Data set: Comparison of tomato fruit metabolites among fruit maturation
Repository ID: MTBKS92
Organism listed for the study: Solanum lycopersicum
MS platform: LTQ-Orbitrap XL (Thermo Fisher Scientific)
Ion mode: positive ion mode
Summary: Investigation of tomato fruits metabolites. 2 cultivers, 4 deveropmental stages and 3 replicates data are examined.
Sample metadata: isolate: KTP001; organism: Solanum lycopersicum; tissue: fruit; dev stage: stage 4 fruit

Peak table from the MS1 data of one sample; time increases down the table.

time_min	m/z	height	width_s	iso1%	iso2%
26.67	273.076	2.2e5	16	14	-
26.73	807.345	1.4e5	18	52	-
26.79	199.298	7.8e4	21	-	-
26.79	327.110	6.8e4	11	-	-
26.79	578.034	4.7e4	29	-	-
26.82	195.088	2.9e5	77	-	-
26.82	235.184	7.0e4	18	-	-
26.82	235.176	5.6e4	11	-	-
26.82	302.196	4.7e4	48	-	-
26.85	327.101	5.2e4	18	-	-
26.85	578.008	4.4e4	12	-	-
26.88	903.495	2.7e5	11	45	12
26.88	318.191	6.7e4	228	-	-
26.88	318.227	4.3e4	45	-	-
26.91	327.095	5.5e4	12	-	-
26.99	826.371	7.4e4	12	39	-
27.05	327.112	4.8e4	7	-	-
27.14	199.303	4.9e4	7	-	-
27.20	807.345	1.7e5	14	40	9
27.20	645.292	5.7e4	12	40	-
27.32	327.111	6.7e4	7	-	-
27.32	510.327	5.6e4	16	-	-
27.32	235.186	4.4e4	42	-	-
27.35	295.227	4.4e4	19	-	-
27.35	577.910	4.1e4	20	-	-
27.37	303.086	5.7e4	13	-	-
27.37	235.177	5.5e4	13	-	-
27.40	523.254	1.2e5	13	24	-
27.40	275.200	7.9e4	13	-	-
27.40	235.184	7.1e4	26	-	-
27.43	541.264	8.6e4	13	25	-
27.43	199.303	6.6e4	8	-	-
27.43	558.291	5.1e4	13	-	-
27.43	100.112	4.1e4	6	-	-
27.45	171.149	4.0e5	197	-	-
27.45	126.055	9.5e4	223	-	-
27.45	327.135	6.8e4	8	-	-
27.45	408.259	4.0e4	8	-	-
27.48	327.122	5.2e4	9	-	-
27.50	596.328	1.0e5	13	29	-
